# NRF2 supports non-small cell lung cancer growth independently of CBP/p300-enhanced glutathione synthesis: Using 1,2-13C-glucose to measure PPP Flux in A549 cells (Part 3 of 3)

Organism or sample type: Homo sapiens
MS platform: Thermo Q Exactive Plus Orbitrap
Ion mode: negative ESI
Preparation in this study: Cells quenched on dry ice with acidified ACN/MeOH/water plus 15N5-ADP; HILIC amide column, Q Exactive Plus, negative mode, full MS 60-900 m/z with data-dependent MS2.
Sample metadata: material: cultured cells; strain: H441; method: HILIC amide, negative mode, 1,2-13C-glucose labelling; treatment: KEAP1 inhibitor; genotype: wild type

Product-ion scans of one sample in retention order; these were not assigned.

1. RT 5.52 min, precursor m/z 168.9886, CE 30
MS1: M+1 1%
ions <- data.frame(mass_to_charge = c(59.0125, 71.0126, 77.0142, 78.9578, 80.0418, 80.0894, 96.9685, 97.0643, 125.0962, 150.9696, 151.0417, 168.9888),
  abundance = c(1, 1, 2, 17, 1, 1, 3, 1, 3, 3, 1, 100))

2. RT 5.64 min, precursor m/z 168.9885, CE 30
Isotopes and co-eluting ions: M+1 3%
ions <- data.frame(mass_to_charge = c(59.0126, 71.0127, 77.0142, 78.9578, 87.0072, 95.9832, 96.9591, 96.9683, 97.0649, 123.0808, 125.0961, 150.9697, 150.9888, 168.9888),
  abundance = c(1, 1, 3, 14, 1, 1, 1, 3, 1, 1, 3, 3, 1, 100))

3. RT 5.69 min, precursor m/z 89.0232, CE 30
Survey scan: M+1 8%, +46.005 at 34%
ions <- data.frame(mass_to_charge = c(59.0126, 60.9919, 71.0126, 87.0076, 89.0232),
  abundance = c(1, 41, 5, 3, 100))

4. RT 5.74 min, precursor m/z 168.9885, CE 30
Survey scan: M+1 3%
ions <- data.frame(mass_to_charge = c(59.0127, 77.0143, 78.9579, 96.9590, 96.9685, 97.0647, 125.0607, 125.0959, 150.9693, 168.9888),
  abundance = c(1, 3, 9, 1, 2, 1, 1, 4, 3, 100))

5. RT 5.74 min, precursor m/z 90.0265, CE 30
ions <- data.frame(mass_to_charge = c(61.9951, 90.0266),
  abundance = c(11, 100))

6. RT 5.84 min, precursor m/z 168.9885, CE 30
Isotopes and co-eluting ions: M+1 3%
ions <- data.frame(mass_to_charge = c(57.0334, 59.0126, 59.0398, 71.0128, 77.0143, 78.9578, 95.9793, 96.9592, 96.9681, 97.0648, 125.0598, 125.0960, 133.0318, 150.1846, 150.9693, 150.9884, 168.9887),
  abundance = c(1, 2, 1, 1, 2, 5, 1, 1, 1, 1, 1, 2, 1, 1, 3, 1, 100))

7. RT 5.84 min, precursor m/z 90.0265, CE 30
ions <- data.frame(mass_to_charge = c(61.9951, 90.0266),
  abundance = c(10, 100))

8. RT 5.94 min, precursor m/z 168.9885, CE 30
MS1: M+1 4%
ions <- data.frame(mass_to_charge = c(59.0126, 77.0143, 78.9578, 87.0081, 96.9589, 96.9686, 125.0959, 133.0323, 150.9693, 150.9886, 168.9887),
  abundance = c(1, 3, 5, 1, 1, 1, 3, 1, 3, 1, 100))

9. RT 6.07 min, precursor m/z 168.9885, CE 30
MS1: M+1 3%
ions <- data.frame(mass_to_charge = c(57.0334, 59.0127, 68.9977, 77.0144, 78.9578, 79.0921, 95.9799, 97.0645, 98.0230, 118.9820, 123.0800, 125.0601, 125.0712, 125.0961, 133.0322, 139.9748, 150.9695, 151.0422, 168.9888),
  abundance = c(1, 1, 1, 3, 3, 1, 1, 1, 1, 1, 1, 2, 1, 3, 1, 1, 3, 1, 100))

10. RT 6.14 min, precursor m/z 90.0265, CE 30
ions <- data.frame(mass_to_charge = c(82.1090, 90.0265),
  abundance = c(10, 100))

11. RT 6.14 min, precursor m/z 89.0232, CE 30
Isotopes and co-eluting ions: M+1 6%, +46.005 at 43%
ions <- data.frame(mass_to_charge = c(59.0126, 60.9919, 71.0127, 86.9036, 87.0075, 89.0232),
  abundance = c(2, 5, 4, 1, 3, 100))

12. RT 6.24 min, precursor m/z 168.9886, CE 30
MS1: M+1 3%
ions <- data.frame(mass_to_charge = c(57.0334, 59.0127, 77.0143, 78.9579, 98.0239, 123.0806, 125.0599, 125.0707, 125.0961, 133.0316, 150.9686, 150.9876, 151.0423, 151.0770, 168.9888),
  abundance = c(1, 1, 2, 3, 1, 1, 1, 1, 3, 1, 3, 1, 1, 1, 100))
